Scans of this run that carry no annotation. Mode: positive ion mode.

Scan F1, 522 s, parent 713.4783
> 177.0880 1000
> 178.0918 40
> 207.0985 703
> 253.1403 61
> 283.1508 293
> 541.3488 68
> 573.3746 87
> 585.3745 50
> 617.4001 87
> 649.4264 90

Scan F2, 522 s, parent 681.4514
> 177.0879 1000
> 207.0984 612
> 253.1402 54
> 283.1507 187
> 541.3485 69
> 573.3743 82
> 585.3741 45
> 617.4001 82
> 649.4263 93
> 681.4521 100

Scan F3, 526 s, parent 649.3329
> 177.0880 94
> 271.0958 93
> 279.0622 1000
> 293.0778 148
> 320.0886 98
> 355.0779 274
> 541.2883 166
> 573.3145 503
> 574.3189 110
> 617.3050 127

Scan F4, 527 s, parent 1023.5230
> 261.1063 279
> 583.3564 461
> 593.2314 645
> 625.2570 427
> 659.4081 973
> 691.4335 290
> 915.4808 1000
> 916.4834 342
> 947.5060 959
> 948.5081 347

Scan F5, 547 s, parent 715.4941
> 177.0880 1000
> 207.0985 717
> 253.1403 55
> 283.1508 306
> 301.1612 51
> 306.2785 45
> 543.3641 78
> 575.3898 72
> 619.4158 54
> 651.4424 70

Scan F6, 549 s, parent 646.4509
> 161.0594 235
> 175.0750 297
> 203.0700 744
> 221.0805 486
> 249.0754 360
> 277.1429 1000
> 305.1378 520
> 351.2158 236
> 379.2106 810
> 453.2839 234

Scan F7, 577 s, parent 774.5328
> 257.0801 610
> 275.0909 497
> 303.0858 753
> 321.0961 1000
> 359.1476 466
> 367.1011 447
> 377.1584 737
> 423.1639 484
> 433.2207 995
> 507.2943 494

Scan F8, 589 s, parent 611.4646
> 81.0698 890
> 93.0697 390
> 95.0853 1000
> 107.0853 586
> 109.1009 733
> 121.1009 577
> 123.0438 815
> 135.1166 505
> 349.2365 581
> 611.4620 678

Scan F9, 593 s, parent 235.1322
> 147.1167 132
> 157.1009 172
> 159.1165 230
> 175.1113 223
> 185.0959 168
> 189.1271 177
> 191.0701 290
> 193.1007 202
> 203.1062 161
> 235.1309 1000

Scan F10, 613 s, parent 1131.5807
> 412.1556 447
> 465.1308 193
> 484.2132 502
> 502.2240 333
> 525.2400 239
> 841.4404 460
> 912.4917 1000
> 913.4944 285
> 933.7128 234
> 1131.5709 906

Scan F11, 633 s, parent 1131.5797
> 412.1561 399
> 484.2133 494
> 501.2162 178
> 502.2238 289
> 525.2393 256
> 769.3835 177
> 841.4408 449
> 912.4915 1000
> 913.4949 308
> 1131.5824 826

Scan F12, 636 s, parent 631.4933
> 362.1870 171
> 418.2495 470
> 419.2525 73
> 474.3119 1000
> 475.3150 201
> 530.3748 489
> 531.3780 116
> 586.4367 598
> 587.4405 167
> 631.4899 53

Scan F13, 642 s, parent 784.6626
> 69.0699 26
> 83.0854 25
> 184.0731 206
> 309.2782 1000
> 310.2815 129

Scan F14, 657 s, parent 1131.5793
> 412.1558 460
> 484.2132 580
> 501.2160 180
> 502.2238 333
> 525.2402 269
> 769.3842 175
> 841.4404 420
> 912.4913 1000
> 913.4946 330
> 1131.5758 519

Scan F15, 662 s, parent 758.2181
> 91.0572 378
> 114.0731 179
> 167.0551 371
> 225.0424 198
> 239.0944 322
> 299.0610 1000
> 355.0689 170
> 359.0276 390
> 415.0357 159
> 429.0872 169

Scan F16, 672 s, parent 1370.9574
> 439.2020 335
> 495.2646 771
> 496.2682 194
> 551.3275 410
> 552.3310 125
> 607.3894 484
> 608.3931 165
> 663.4515 1000
> 664.4549 407
> 708.5087 145

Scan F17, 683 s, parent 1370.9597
> 383.1396 119
> 439.2021 381
> 495.2647 1000
> 496.2683 221
> 551.3276 643
> 552.3309 152
> 607.3896 549
> 608.3929 143
> 663.4517 796
> 664.4550 221

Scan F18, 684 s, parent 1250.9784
> 306.2786 1000
> 308.2942 229
> 324.2891 366
> 326.3042 113
> 383.1400 133
> 439.2027 295
> 495.2651 611
> 551.3276 348
> 607.3896 300
> 663.4492 219

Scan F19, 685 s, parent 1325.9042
> 383.1396 208
> 439.2021 463
> 495.2649 1000
> 496.2680 134
> 551.3276 512
> 552.3312 87
> 607.3896 544
> 608.3934 106
> 663.4516 452
> 664.4550 103

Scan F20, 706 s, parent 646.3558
> 139.1294 56
> 174.8016 49
> 262.2531 228
> 272.9761 46
> 306.2783 60
> 312.6804 43
> 646.3554 1000

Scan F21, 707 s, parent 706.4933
> 383.1388 197
> 439.2028 523
> 440.2034 114
> 495.2650 1000
> 496.2696 211
> 551.3272 410
> 552.3306 114
> 607.3907 400
> 663.4521 276
> 664.4582 111

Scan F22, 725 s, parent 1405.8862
> 509.1470 50
> 567.1870 43
> 843.3943 66
> 845.4097 84
> 846.4095 44
> 847.4252 69
> 1123.6359 61
> 1124.6368 64
> 1125.6481 79
> 1405.8860 1000

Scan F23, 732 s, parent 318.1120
> 254.0686 93
> 254.8444 84
> 272.0800 1000
> 272.8543 222
> 273.0819 98
> 277.0849 87
> 290.0905 311
> 295.0958 430
> 295.8700 101
> 318.1117 133

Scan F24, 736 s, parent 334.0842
> 158.9735 78
> 252.0305 57
> 270.0417 579
> 271.0442 47
> 288.0522 645
> 289.0551 47
> 293.0575 1000
> 294.0605 101
> 311.0681 245
> 334.0841 433

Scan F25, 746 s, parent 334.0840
> 158.9736 77
> 252.0303 63
> 270.0417 577
> 271.0446 48
> 288.0522 627
> 289.0552 44
> 293.0576 1000
> 294.0607 91
> 311.0682 227
> 334.0841 254

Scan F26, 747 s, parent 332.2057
> 228.8736 379
> 246.8840 535
> 253.8803 260
> 267.8731 335
> 268.8684 1000
> 285.8836 270
> 286.0599 219
> 286.8791 924
> 291.0663 312
> 308.8952 224

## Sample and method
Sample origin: Alternaria
MS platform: Q Exactive
Run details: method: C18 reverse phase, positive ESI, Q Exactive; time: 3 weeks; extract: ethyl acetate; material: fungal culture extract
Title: Chemical and Genetic Fungal Diversity
